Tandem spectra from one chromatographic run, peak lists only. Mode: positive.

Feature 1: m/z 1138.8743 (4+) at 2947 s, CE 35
| 840.670 | 15 |;
| 1014.356 | 37 |;
| 1084.548 | 18 |;
| 1189.550 | 24 |;
| 1238.521 | 100 |;
| 1947.918 | 39 |;
| 1971.647 | 14 |;
| 1985.520 | 15 |;
| 1991.827 | 32 |;
| 1997.824 | 26 |

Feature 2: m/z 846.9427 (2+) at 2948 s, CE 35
| 245.162 | 7 |;
| 391.981 | 5 |;
| 489.310 | 19 |;
| 560.357 | 44 |;
| 637.544 | 5 |;
| 1133.664 | 83 |;
| 1204.818 | 100 |;
| 1211.957 | 8 |;
| 1223.075 | 6 |;
| 1448.914 | 21 |

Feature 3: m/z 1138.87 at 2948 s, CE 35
| 504.474 | 32 |;
| 609.561 | 23 |;
| 639.039 | 31 |;
| 682.573 | 32 |;
| 757.974 | 41 |;
| 954.643 | 24 |;
| 962.880 | 20 |;
| 1093.764 | 40 |;
| 1120.737 | 100 |;
| 1121.506 | 41 |

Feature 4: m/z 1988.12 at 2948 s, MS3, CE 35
| 1854.762 | 43 |;
| 1908.186 | 30 |;
| 1932.957 | 36 |;
| 1954.620 | 31 |;
| 1963.350 | 41 |;
| 1970.129 | 28 |;
| 1974.593 | 54 |;
| 1976.991 | 77 |;
| 1979.458 | 100 |;
| 1984.802 | 28 |

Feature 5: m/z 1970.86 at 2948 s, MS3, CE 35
| 1902.707 | 9 |;
| 1906.339 | 4 |;
| 1931.434 | 5 |;
| 1934.688 | 13 |;
| 1942.435 | 11 |;
| 1944.392 | 14 |;
| 1957.255 | 68 |;
| 1959.625 | 5 |;
| 1963.439 | 100 |;
| 1966.224 | 5 |

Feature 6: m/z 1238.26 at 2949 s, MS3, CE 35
| 786.464 | 18 |;
| 855.466 | 28 |;
| 1009.271 | 63 |;
| 1040.553 | 29 |;
| 1114.356 | 100 |;
| 1168.439 | 76 |;
| 1189.665 | 94 |

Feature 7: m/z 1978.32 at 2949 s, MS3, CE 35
| 1918.910 | 23 |;
| 1942.032 | 54 |;
| 1944.302 | 33 |;
| 1945.080 | 100 |;
| 1959.162 | 22 |;
| 1960.271 | 19 |;
| 1965.100 | 17 |;
| 1966.703 | 26 |;
| 1967.593 | 21 |;
| 1971.232 | 95 |

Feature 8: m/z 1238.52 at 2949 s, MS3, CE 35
| 345.319 | 29 |;
| 848.072 | 34 |;
| 1013.778 | 35 |;
| 1019.755 | 31 |;
| 1102.875 | 34 |;
| 1168.809 | 34 |;
| 1180.956 | 63 |;
| 1189.486 | 80 |;
| 1200.840 | 100 |;
| 1223.158 | 68 |

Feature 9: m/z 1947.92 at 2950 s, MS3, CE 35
| 1901.274 | 79 |;
| 1909.721 | 24 |;
| 1918.181 | 78 |;
| 1928.065 | 25 |;
| 1929.596 | 25 |;
| 1933.692 | 51 |;
| 1935.426 | 45 |;
| 1941.419 | 21 |;
| 1942.558 | 42 |;
| 1943.557 | 100 |

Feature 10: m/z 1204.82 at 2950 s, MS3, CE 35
| 740.851 | 13 |;
| 762.589 | 12 |;
| 962.124 | 5 |;
| 1116.985 | 6 |;
| 1117.636 | 6 |;
| 1133.302 | 40 |;
| 1159.798 | 3 |;
| 1176.720 | 100 |;
| 1187.646 | 45 |

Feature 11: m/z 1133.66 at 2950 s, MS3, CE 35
| 740.567 | 4 |;
| 890.558 | 3 |;
| 986.230 | 2 |;
| 1034.269 | 9 |;
| 1034.909 | 15 |;
| 1088.624 | 3 |;
| 1089.587 | 5 |;
| 1105.671 | 100 |;
| 1115.719 | 7 |;
| 1116.706 | 6 |

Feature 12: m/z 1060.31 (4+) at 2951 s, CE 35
| 1907.880 | 17 |;
| 1916.683 | 40 |;
| 1926.421 | 27 |;
| 1947.698 | 21 |;
| 1967.555 | 16 |;
| 1970.156 | 17 |;
| 1976.862 | 100 |;
| 1978.471 | 33 |;
| 1992.943 | 68 |;
| 1994.641 | 62 |

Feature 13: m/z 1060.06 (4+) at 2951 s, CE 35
| 1933.526 | 13 |;
| 1956.765 | 19 |;
| 1967.745 | 13 |;
| 1983.692 | 100 |;
| 1985.354 | 16 |;
| 1988.511 | 14 |;
| 1992.808 | 12 |;
| 1994.453 | 13 |;
| 1996.001 | 44 |;
| 1999.605 | 24 |

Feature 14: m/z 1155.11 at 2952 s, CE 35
| 441.669 | 43 |;
| 686.765 | 36 |;
| 1010.761 | 43 |;
| 1037.722 | 45 |;
| 1055.127 | 53 |;
| 1055.936 | 92 |;
| 1117.730 | 32 |;
| 1136.941 | 57 |;
| 1137.960 | 100 |;
| 1139.092 | 44 |

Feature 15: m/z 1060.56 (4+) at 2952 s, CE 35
| 1863.399 | 34 |;
| 1895.118 | 14 |;
| 1898.416 | 18 |;
| 1930.139 | 29 |;
| 1939.336 | 17 |;
| 1942.228 | 21 |;
| 1966.415 | 100 |;
| 1989.920 | 20 |;
| 1994.820 | 20 |;
| 1998.888 | 20 |

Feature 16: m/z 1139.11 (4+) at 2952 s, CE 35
| 1888.492 | 30 |;
| 1956.883 | 34 |;
| 1958.451 | 100 |;
| 1962.259 | 32 |;
| 1974.147 | 27 |;
| 1986.991 | 68 |;
| 1991.915 | 38 |;
| 1993.967 | 41 |;
| 1997.766 | 26 |;
| 1998.881 | 71 |

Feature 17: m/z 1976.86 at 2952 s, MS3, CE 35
| 1892.687 | 17 |;
| 1896.298 | 100 |;
| 1908.706 | 17 |;
| 1925.352 | 17 |;
| 1933.679 | 21 |;
| 1937.949 | 26 |;
| 1944.793 | 24 |;
| 1957.624 | 21 |;
| 1967.053 | 31 |;
| 1970.990 | 24 |

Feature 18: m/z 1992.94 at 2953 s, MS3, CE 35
| 1789.383 | 7 |;
| 1895.010 | 15 |;
| 1940.788 | 7 |;
| 1967.224 | 9 |;
| 1972.630 | 15 |;
| 1976.326 | 14 |;
| 1981.850 | 11 |;
| 1985.082 | 16 |;
| 1987.443 | 100 |;
| 1988.879 | 13 |

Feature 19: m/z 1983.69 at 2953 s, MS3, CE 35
| 1877.922 | 29 |;
| 1904.613 | 24 |;
| 1906.833 | 100 |;
| 1937.238 | 50 |;
| 1944.789 | 25 |;
| 1946.087 | 87 |;
| 1947.734 | 51 |;
| 1963.781 | 22 |;
| 1964.516 | 56 |;
| 1974.620 | 57 |

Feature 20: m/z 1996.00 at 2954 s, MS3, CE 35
| 1905.110 | 47 |;
| 1920.086 | 59 |;
| 1951.382 | 51 |;
| 1952.802 | 59 |;
| 1959.910 | 71 |;
| 1962.006 | 93 |;
| 1969.092 | 100 |;
| 1976.493 | 43 |;
| 1988.913 | 78 |;
| 1994.134 | 44 |

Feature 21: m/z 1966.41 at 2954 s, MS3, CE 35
| 1871.508 | 49 |;
| 1898.169 | 80 |;
| 1901.883 | 100 |;
| 1917.482 | 96 |;
| 1940.137 | 37 |;
| 1942.479 | 31 |;
| 1944.057 | 58 |;
| 1946.140 | 59 |;
| 1956.709 | 36 |;
| 1960.532 | 49 |

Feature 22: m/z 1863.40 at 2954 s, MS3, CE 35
| 1539.245 | 20 |;
| 1632.328 | 61 |;
| 1652.571 | 23 |;
| 1730.609 | 27 |;
| 1794.743 | 20 |;
| 1804.205 | 31 |;
| 1834.892 | 45 |;
| 1846.735 | 100 |;
| 1849.932 | 20 |;
| 1859.466 | 11 |

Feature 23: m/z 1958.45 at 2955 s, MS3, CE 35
| 1826.170 | 67 |;
| 1891.692 | 12 |;
| 1894.803 | 36 |;
| 1901.485 | 14 |;
| 1911.043 | 28 |;
| 1924.102 | 32 |;
| 1937.047 | 42 |;
| 1940.351 | 10 |;
| 1945.978 | 100 |;
| 1950.038 | 11 |

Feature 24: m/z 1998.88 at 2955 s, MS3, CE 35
| 1864.964 | 32 |;
| 1875.857 | 27 |;
| 1916.160 | 38 |;
| 1918.988 | 24 |;
| 1959.239 | 21 |;
| 1967.320 | 71 |;
| 1977.009 | 24 |;
| 1978.262 | 37 |;
| 1983.443 | 100 |;
| 1996.760 | 54 |

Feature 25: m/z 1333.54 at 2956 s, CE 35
| 912.708 | 68 |;
| 1037.320 | 28 |;
| 1122.579 | 72 |;
| 1203.669 | 61 |;
| 1222.904 | 100 |;
| 1235.338 | 33 |;
| 1287.903 | 69 |;
| 1314.760 | 77 |;
| 1315.747 | 76 |;
| 1316.718 | 41 |

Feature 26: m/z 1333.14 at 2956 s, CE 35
| 994.625 | 69 |;
| 1122.615 | 100 |;
| 1135.806 | 38 |;
| 1204.038 | 91 |;
| 1204.781 | 68 |;
| 1221.856 | 34 |;
| 1304.602 | 47 |;
| 1314.367 | 65 |;
| 1315.060 | 79 |;
| 1315.896 | 84 |

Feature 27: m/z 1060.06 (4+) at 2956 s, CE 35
| 909.113 | 10 |;
| 1132.960 | 32 |;
| 1905.588 | 17 |;
| 1941.043 | 15 |;
| 1957.157 | 15 |;
| 1958.545 | 23 |;
| 1970.826 | 100 |;
| 1977.390 | 12 |;
| 1994.335 | 20 |;
| 1997.676 | 76 |

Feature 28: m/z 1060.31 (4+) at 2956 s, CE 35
| 909.139 | 25 |;
| 1133.150 | 100 |;
| 1890.630 | 20 |;
| 1898.984 | 24 |;
| 1945.798 | 20 |;
| 1961.803 | 31 |;
| 1981.168 | 67 |;
| 1990.965 | 20 |;
| 1991.761 | 54 |;
| 1993.828 | 28 |

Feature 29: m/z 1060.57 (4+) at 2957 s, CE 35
| 1967.053 | 14 |;
| 1968.388 | 79 |;
| 1970.260 | 14 |;
| 1975.915 | 28 |;
| 1978.053 | 31 |;
| 1979.957 | 30 |;
| 1992.180 | 100 |;
| 1993.621 | 36 |;
| 1995.643 | 17 |;
| 1999.795 | 41 |

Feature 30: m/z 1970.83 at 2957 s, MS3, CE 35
| 1878.990 | 33 |;
| 1910.357 | 7 |;
| 1925.525 | 5 |;
| 1933.132 | 8 |;
| 1939.514 | 11 |;
| 1940.476 | 9 |;
| 1945.271 | 100 |;
| 1948.549 | 13 |;
| 1952.928 | 34 |;
| 1968.207 | 6 |

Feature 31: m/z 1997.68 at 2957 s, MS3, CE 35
| 1935.762 | 100 |;
| 1936.534 | 61 |;
| 1939.397 | 65 |;
| 1966.389 | 84 |;
| 1971.509 | 97 |;
| 1979.985 | 80 |;
| 1980.749 | 64 |;
| 1981.617 | 42 |;
| 1988.196 | 62 |;
| 1989.824 | 45 |

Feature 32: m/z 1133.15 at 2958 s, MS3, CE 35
| 917.996 | 67 |;
| 995.345 | 30 |;
| 1012.767 | 20 |;
| 1063.350 | 67 |;
| 1077.544 | 31 |;
| 1083.984 | 100 |;
| 1095.382 | 31 |;
| 1096.209 | 19 |;
| 1113.127 | 48 |;
| 1117.821 | 49 |

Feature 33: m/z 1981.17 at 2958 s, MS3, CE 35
| 1907.852 | 8 |;
| 1926.758 | 100 |;
| 1934.226 | 5 |;
| 1954.185 | 37 |;
| 1954.848 | 5 |;
| 1958.382 | 6 |;
| 1962.590 | 17 |;
| 1965.660 | 13 |;
| 1969.563 | 7 |;
| 1978.623 | 17 |

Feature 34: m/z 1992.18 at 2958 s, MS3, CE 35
| 1923.532 | 8 |;
| 1957.515 | 5 |;
| 1961.247 | 6 |;
| 1963.825 | 5 |;
| 1980.130 | 4 |;
| 1981.198 | 6 |;
| 1986.323 | 17 |;
| 1987.594 | 9 |;
| 1988.240 | 100 |;
| 1989.681 | 4 |

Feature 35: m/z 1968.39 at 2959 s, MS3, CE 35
| 1873.487 | 55 |;
| 1891.934 | 10 |;
| 1897.296 | 41 |;
| 1905.036 | 13 |;
| 1909.098 | 11 |;
| 1930.812 | 18 |;
| 1937.932 | 12 |;
| 1942.962 | 97 |;
| 1950.115 | 100 |;
| 1963.515 | 31 |

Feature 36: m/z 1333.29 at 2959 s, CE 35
| 872.769 | 21 |;
| 991.576 | 18 |;
| 993.814 | 23 |;
| 1121.760 | 38 |;
| 1122.576 | 47 |;
| 1203.916 | 49 |;
| 1288.049 | 17 |;
| 1304.770 | 30 |;
| 1314.915 | 100 |;
| 1315.822 | 40 |

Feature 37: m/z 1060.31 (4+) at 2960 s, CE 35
| 1932.536 | 7 |;
| 1956.074 | 100 |;
| 1957.570 | 6 |;
| 1968.635 | 4 |;
| 1975.891 | 4 |;
| 1980.290 | 6 |;
| 1984.166 | 4 |;
| 1987.083 | 21 |;
| 1995.554 | 13 |;
| 1996.327 | 4 |

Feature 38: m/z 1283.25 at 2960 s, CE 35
| 489.650 | 28 |;
| 632.931 | 30 |;
| 839.116 | 39 |;
| 962.939 | 39 |;
| 1028.021 | 28 |;
| 1161.770 | 42 |;
| 1230.914 | 100 |;
| 1250.762 | 67 |;
| 1254.779 | 25 |;
| 1256.244 | 28 |

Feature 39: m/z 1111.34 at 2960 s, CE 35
| 714.341 | 15 |;
| 821.796 | 19 |;
| 884.430 | 18 |;
| 994.743 | 25 |;
| 997.872 | 28 |;
| 1021.767 | 54 |;
| 1026.755 | 35 |;
| 1028.904 | 21 |;
| 1073.880 | 18 |;
| 1089.110 | 100 |

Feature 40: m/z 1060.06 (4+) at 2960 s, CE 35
| 1133.087 | 29 |;
| 1828.261 | 39 |;
| 1869.812 | 13 |;
| 1907.355 | 15 |;
| 1919.871 | 16 |;
| 1946.773 | 18 |;
| 1968.712 | 15 |;
| 1981.015 | 19 |;
| 1981.865 | 14 |;
| 1984.133 | 100 |

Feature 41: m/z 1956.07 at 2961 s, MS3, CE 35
| 1891.428 | 9 |;
| 1914.469 | 8 |;
| 1928.304 | 8 |;
| 1936.889 | 14 |;
| 1943.917 | 20 |;
| 1944.606 | 16 |;
| 1945.712 | 6 |;
| 1947.097 | 100 |;
| 1948.157 | 17 |;
| 1949.793 | 17 |

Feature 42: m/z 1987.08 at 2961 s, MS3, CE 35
| 1893.595 | 20 |;
| 1922.662 | 8 |;
| 1937.999 | 6 |;
| 1958.914 | 19 |;
| 1964.532 | 56 |;
| 1966.071 | 11 |;
| 1969.374 | 29 |;
| 1973.332 | 6 |;
| 1981.262 | 17 |;
| 1984.998 | 100 |

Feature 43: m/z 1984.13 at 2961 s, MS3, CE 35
| 1852.717 | 43 |;
| 1921.314 | 83 |;
| 1942.860 | 33 |;
| 1950.103 | 58 |;
| 1960.325 | 42 |;
| 1962.385 | 96 |;
| 1966.657 | 33 |;
| 1974.702 | 100 |;
| 1978.492 | 34 |;
| 1982.423 | 38 |

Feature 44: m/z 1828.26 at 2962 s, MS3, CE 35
| 1630.987 | 24 |;
| 1760.181 | 21 |;
| 1770.418 | 100 |;
| 1772.221 | 78 |;
| 1774.601 | 52 |;
| 1793.232 | 20 |;
| 1796.793 | 55 |;
| 1798.904 | 26 |;
| 1808.836 | 88 |;
| 1818.340 | 38 |

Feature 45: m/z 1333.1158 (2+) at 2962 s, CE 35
| 1827.488 | 58 |;
| 1931.064 | 79 |;
| 1932.388 | 100 |;
| 1967.004 | 56 |;
| 1968.252 | 72 |;
| 1979.811 | 57 |;
| 1981.099 | 46 |;
| 1991.072 | 52 |;
| 1995.500 | 53 |;
| 1997.332 | 61 |

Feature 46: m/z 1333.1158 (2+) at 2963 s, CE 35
| 1945.863 | 45 |;
| 1953.324 | 67 |;
| 1955.257 | 40 |;
| 1962.877 | 78 |;
| 1978.632 | 98 |;
| 1980.840 | 40 |;
| 1988.095 | 100 |;
| 1990.943 | 96 |;
| 1997.185 | 37 |;
| 1999.526 | 35 |

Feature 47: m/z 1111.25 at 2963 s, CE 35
| 340.748 | 24 |;
| 614.862 | 40 |;
| 680.575 | 38 |;
| 738.072 | 29 |;
| 833.252 | 37 |;
| 1075.616 | 46 |;
| 1076.913 | 99 |;
| 1077.665 | 29 |;
| 1079.934 | 100 |;
| 1093.664 | 64 |

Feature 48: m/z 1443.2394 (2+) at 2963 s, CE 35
| 1421.935 | 62 |;
| 1484.650 | 97 |;
| 1520.957 | 75 |;
| 1543.020 | 100 |;
| 1586.159 | 57 |;
| 1680.434 | 99 |;
| 1930.775 | 95 |;
| 1956.731 | 62 |;
| 1988.892 | 83 |;
| 1999.721 | 78 |

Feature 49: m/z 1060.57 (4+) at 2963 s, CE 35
| 1943.236 | 28 |;
| 1946.589 | 60 |;
| 1952.394 | 29 |;
| 1963.383 | 100 |;
| 1969.160 | 68 |;
| 1978.361 | 43 |;
| 1980.740 | 27 |;
| 1988.130 | 46 |;
| 1996.361 | 49 |;
| 1996.991 | 43 |

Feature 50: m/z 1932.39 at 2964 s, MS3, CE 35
| 1867.416 | 31 |;
| 1877.409 | 46 |;
| 1882.860 | 20 |;
| 1887.556 | 24 |;
| 1900.202 | 24 |;
| 1911.286 | 58 |;
| 1919.138 | 75 |;
| 1921.298 | 100 |;
| 1923.193 | 23 |;
| 1925.186 | 22 |

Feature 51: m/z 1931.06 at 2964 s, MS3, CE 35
| 1820.894 | 19 |;
| 1842.615 | 13 |;
| 1853.283 | 15 |;
| 1854.436 | 18 |;
| 1897.254 | 69 |;
| 1907.114 | 100 |;
| 1914.854 | 9 |;
| 1916.099 | 14 |;
| 1918.802 | 32 |;
| 1928.404 | 19 |

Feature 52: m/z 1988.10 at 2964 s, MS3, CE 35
| 1927.527 | 24 |;
| 1953.706 | 36 |;
| 1955.045 | 17 |;
| 1961.344 | 100 |;
| 1969.749 | 18 |;
| 1973.035 | 58 |;
| 1975.149 | 100 |;
| 1979.054 | 29 |;
| 1981.747 | 16 |;
| 1983.143 | 11 |

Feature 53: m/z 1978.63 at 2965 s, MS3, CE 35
| 1899.982 | 7 |;
| 1903.289 | 6 |;
| 1915.496 | 11 |;
| 1938.588 | 19 |;
| 1953.554 | 14 |;
| 1963.473 | 6 |;
| 1965.197 | 21 |;
| 1966.079 | 14 |;
| 1967.008 | 100 |;
| 1974.867 | 19 |

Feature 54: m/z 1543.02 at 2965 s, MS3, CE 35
| 421.359 | 100 |;
| 851.775 | 89 |;
| 1451.138 | 58 |;
| 1500.614 | 67 |

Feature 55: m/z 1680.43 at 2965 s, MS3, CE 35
| 472.341 | 55 |;
| 748.915 | 43 |;
| 1425.961 | 100 |;
| 1600.301 | 23 |;
| 1601.808 | 14 |;
| 1607.987 | 14 |;
| 1628.149 | 17 |;
| 1653.959 | 17 |;
| 1654.665 | 27 |;
| 1663.639 | 16 |

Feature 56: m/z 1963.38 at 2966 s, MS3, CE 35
| 1859.215 | 68 |;
| 1911.766 | 80 |;
| 1918.962 | 65 |;
| 1920.901 | 100 |;
| 1929.154 | 50 |;
| 1936.172 | 34 |;
| 1948.081 | 36 |;
| 1949.795 | 90 |;
| 1956.505 | 34 |;
| 1960.595 | 28 |

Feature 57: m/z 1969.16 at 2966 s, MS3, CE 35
| 1876.309 | 29 |;
| 1884.606 | 23 |;
| 1889.598 | 100 |;
| 1907.104 | 61 |;
| 1912.342 | 21 |;
| 1930.871 | 60 |;
| 1936.510 | 19 |;
| 1959.020 | 21 |;
| 1965.818 | 23 |;
| 1966.679 | 23 |

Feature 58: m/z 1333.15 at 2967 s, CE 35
| 671.268 | 56 |;
| 977.384 | 52 |;
| 1121.933 | 86 |;
| 1122.808 | 56 |;
| 1221.866 | 75 |;
| 1256.500 | 97 |;
| 1271.651 | 60 |;
| 1273.877 | 100 |;
| 1314.845 | 74 |;
| 1315.752 | 58 |

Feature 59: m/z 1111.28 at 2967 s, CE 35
| 529.542 | 15 |;
| 706.782 | 20 |;
| 840.905 | 15 |;
| 982.760 | 28 |;
| 1012.963 | 21 |;
| 1074.516 | 94 |;
| 1093.462 | 100 |;
| 1094.320 | 7 |

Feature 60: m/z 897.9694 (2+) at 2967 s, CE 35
| 615.274 | 11 |;
| 775.907 | 15 |;
| 791.161 | 77 |;
| 824.169 | 10 |;
| 832.696 | 100 |;
| 835.315 | 17 |;
| 960.543 | 25 |;
| 1180.667 | 36 |;
| 1181.674 | 15 |;
| 1293.692 | 21 |

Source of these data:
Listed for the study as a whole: food metagenome, blank sample
Instrument: LTQ-FT (Thermo Fisher Scientific)
Run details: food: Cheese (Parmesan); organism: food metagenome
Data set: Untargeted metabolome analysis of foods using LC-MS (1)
